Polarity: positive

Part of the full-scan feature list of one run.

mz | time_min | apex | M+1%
700.685 | 17.15 | 3.9e1 | -
569.580 | 17.15 | 3.1e1 | -
619.450 | 17.15 | 1.7e1 | -
470.470 | 17.15 | 1.3e1 | -
954.615 | 17.16 | 3.2e1 | 44
547.498 | 17.16 | 3.0e1 | -
528.420 | 17.16 | 2.1e1 | -
511.502 | 17.16 | 1.9e1 | -
758.764 | 17.16 | 1.4e1 | -
538.530 | 17.17 | 4.9e1 | -
645.617 | 17.17 | 4.6e1 | -
706.516 | 17.17 | 4.2e1 | 65
537.515 | 17.17 | 3.9e1 | -
642.589 | 17.17 | 3.8e1 | -
560.516 | 17.17 | 3.6e1 | -
399.319 | 17.17 | 3.5e1 | -
722.528 | 17.17 | 3.2e1 | -
844.640 | 17.17 | 3.1e1 | -
641.576 | 17.17 | 3.1e1 | -
710.677 | 17.17 | 2.9e1 | -
774.555 | 17.17 | 2.1e1 | -
736.560 | 17.17 | 4.5e1 | -
441.300 | 17.17 | 4.4e1 | -
413.267 | 17.17 | 3.8e1 | -
512.518 | 17.17 | 3.1e1 | -
702.410 | 17.17 | 2.8e1 | -
675.661 | 17.17 | 2.7e1 | -
544.500 | 17.17 | 2.2e1 | -
703.424 | 17.17 | 1.9e1 | -
355.286 | 17.17 | 1.7e1 | -
534.503 | 17.18 | 3.8e1 | -
718.707 | 17.18 | 3.5e1 | -
406.329 | 17.18 | 3.2e1 | -
420.332 | 17.18 | 2.6e1 | -
533.373 | 17.18 | 1.9e1 | -
518.475 | 17.18 | 1.8e1 | -
623.626 | 17.19 | 4.7e1 | -
339.351 | 17.19 | 4.7e1 | -
629.576 | 17.19 | 4.1e1 | -
682.633 | 17.19 | 3.7e1 | -
551.522 | 17.19 | 3.6e1 | -
103.961 | 17.19 | 2.4e1 | -
112.086 | 17.19 | 1.6e1 | -
774.771 | 17.19 | 1.5e1 | -
536.513 | 17.20 | 5.1e1 | -
549.510 | 17.20 | 3.7e1 | -
726.671 | 17.20 | 2.5e1 | -
795.538 | 17.20 | 1.8e1 | -
740.691 | 17.20 | 1.6e1 | -
226.958 | 17.20 | 1.5e1 | -
419.318 | 17.21 | 4.7e1 | -
570.590 | 17.21 | 2.8e1 | -
570.473 | 17.21 | 2.8e1 | -
730.714 | 17.21 | 2.8e1 | -
480.447 | 17.21 | 2.7e1 | -
742.723 | 17.21 | 2.6e1 | -
575.411 | 17.21 | 2.3e1 | -
614.481 | 17.21 | 2.1e1 | -
424.368 | 17.21 | 1.6e1 | -
498.414 | 17.21 | 1.3e1 | -
627.680 | 17.21 | 1.2e1 | -
565.548 | 17.22 | 4.6e1 | -
587.531 | 17.22 | 4.3e1 | -
421.340 | 17.22 | 2.7e1 | -
734.747 | 17.22 | 2.5e1 | -
685.657 | 17.22 | 2.2e1 | -
401.290 | 17.23 | 4.1e1 | -
445.320 | 17.23 | 4.1e1 | -
657.591 | 17.23 | 4.0e1 | -
708.714 | 17.23 | 3.9e1 | -
506.464 | 17.23 | 2.5e1 | -
533.477 | 17.23 | 2.5e1 | -
619.442 | 17.23 | 2.2e1 | -
557.464 | 17.23 | 2.2e1 | -
528.543 | 17.23 | 2.1e1 | -
548.516 | 17.23 | 5.1e1 | -
700.567 | 17.23 | 3.1e1 | -
526.435 | 17.23 | 2.6e1 | -
707.504 | 17.23 | 2.5e1 | -
507.455 | 17.23 | 2.4e1 | -
103.957 | 17.23 | 2.3e1 | -
182.195 | 17.24 | 5.0e1 | -
567.561 | 17.24 | 4.4e1 | -
560.513 | 17.24 | 3.9e1 | -
583.595 | 17.24 | 3.9e1 | -
512.525 | 17.24 | 3.6e1 | -
716.699 | 17.24 | 3.6e1 | -
671.617 | 17.24 | 3.4e1 | -
559.503 | 17.24 | 3.2e1 | -
438.391 | 17.24 | 2.2e1 | -
575.527 | 17.25 | 4.6e1 | -
628.583 | 17.25 | 4.4e1 | -
659.612 | 17.25 | 4.3e1 | -
441.314 | 17.25 | 4.2e1 | -
561.509 | 17.25 | 4.0e1 | -
714.669 | 17.25 | 4.0e1 | -
614.563 | 17.25 | 3.9e1 | -
508.485 | 17.25 | 3.7e1 | -
683.638 | 17.25 | 3.0e1 | -
571.489 | 17.25 | 2.8e1 | -
699.231 | 17.25 | 2.0e1 | -
484.486 | 17.25 | 2.0e1 | -
960.593 | 17.25 | 1.9e1 | -
484.393 | 17.25 | 1.8e1 | -
526.535 | 17.26 | 4.4e1 | -
670.626 | 17.26 | 3.6e1 | -
385.304 | 17.26 | 3.3e1 | -
715.664 | 17.26 | 2.3e1 | -
335.281 | 17.26 | 1.1e1 | -
569.589 | 17.27 | 2.5e1 | -
105.956 | 17.27 | 1.4e1 | -
686.211 | 17.27 | 1.3e1 | -
637.652 | 17.28 | 4.4e1 | -
696.665 | 17.28 | 4.3e1 | -
399.320 | 17.28 | 3.6e1 | -
555.564 | 17.28 | 2.9e1 | -
703.600 | 17.28 | 2.6e1 | -
265.965 | 17.28 | 2.5e1 | -
410.352 | 17.28 | 1.5e1 | -
560.525 | 17.28 | 4.3e1 | -
524.509 | 17.28 | 4.2e1 | -
736.739 | 17.28 | 2.9e1 | -
698.224 | 17.28 | 2.3e1 | 67
627.559 | 17.29 | 3.7e1 | -
532.491 | 17.29 | 2.8e1 | -
341.273 | 17.29 | 1.9e1 | -
422.349 | 17.29 | 1.8e1 | -
158.967 | 17.29 | 1.6e1 | -
476.421 | 17.29 | 1.4e1 | -
701.427 | 17.29 | 1.2e1 | -
642.581 | 17.30 | 4.4e1 | -
522.505 | 17.30 | 4.2e1 | -
719.549 | 17.30 | 3.5e1 | -
313.240 | 17.30 | 3.5e1 | -
520.486 | 17.30 | 3.3e1 | -
671.625 | 17.30 | 3.3e1 | -
509.474 | 17.30 | 2.1e1 | -
173.087 | 17.30 | 1.0e1 | -
443.342 | 17.31 | 4.4e1 | -
643.592 | 17.31 | 4.4e1 | -
553.556 | 17.31 | 4.4e1 | -
465.417 | 17.31 | 1.4e1 | -
674.651 | 17.32 | 4.9e1 | -
698.655 | 17.32 | 4.0e1 | -
675.646 | 17.32 | 3.9e1 | -
657.598 | 17.32 | 3.5e1 | -
747.559 | 17.32 | 3.4e1 | -
689.685 | 17.32 | 3.1e1 | -
583.616 | 17.32 | 2.6e1 | -
557.476 | 17.32 | 2.5e1 | -
533.365 | 17.32 | 2.5e1 | -
438.386 | 17.32 | 2.0e1 | -
475.399 | 17.32 | 1.6e1 | -
615.556 | 17.33 | 4.8e1 | -
563.529 | 17.33 | 4.7e1 | -
510.503 | 17.33 | 4.4e1 | -
146.984 | 17.33 | 3.2e1 | -
705.553 | 17.33 | 2.2e1 | -
693.514 | 17.33 | 2.0e1 | -
707.727 | 17.33 | 1.8e1 | -
407.338 | 17.33 | 1.5e1 | -
331.214 | 17.33 | 1.5e1 | -
599.531 | 17.33 | 3.6e1 | -
313.235 | 17.33 | 3.3e1 | -
495.471 | 17.33 | 1.9e1 | -
102.091 | 17.33 | 1.8e1 | -
124.087 | 17.33 | 1.6e1 | -
569.470 | 17.33 | 1.6e1 | -
589.546 | 17.34 | 4.7e1 | -
567.569 | 17.34 | 4.5e1 | -
629.567 | 17.34 | 4.1e1 | -
609.614 | 17.35 | 5.0e1 | -
674.662 | 17.35 | 4.6e1 | -
656.608 | 17.35 | 4.5e1 | -
628.573 | 17.35 | 4.3e1 | -
535.498 | 17.35 | 4.2e1 | -
526.530 | 17.35 | 4.0e1 | -
730.700 | 17.35 | 3.6e1 | -
487.365 | 17.35 | 3.4e1 | -
429.322 | 17.35 | 3.0e1 | -
542.560 | 17.35 | 2.6e1 | -
415.301 | 17.35 | 1.9e1 | -
250.184 | 17.35 | 1.2e1 | -
498.499 | 17.36 | 2.5e1 | -
532.478 | 17.36 | 2.3e1 | -
273.166 | 17.36 | 1.9e1 | -
757.710 | 17.36 | 1.5e1 | -
642.592 | 17.37 | 4.7e1 | -
655.590 | 17.37 | 3.9e1 | -
549.512 | 17.37 | 3.8e1 | -
687.647 | 17.37 | 2.9e1 | -
492.442 | 17.37 | 2.2e1 | -
473.353 | 17.37 | 2.1e1 | -
526.420 | 17.37 | 1.9e1 | -
528.546 | 17.37 | 1.9e1 | -
183.197 | 17.37 | 8.9e0 | -
577.554 | 17.38 | 5.1e1 | -
651.648 | 17.38 | 4.7e1 | -
524.512 | 17.38 | 4.6e1 | -
508.483 | 17.38 | 3.3e1 | -
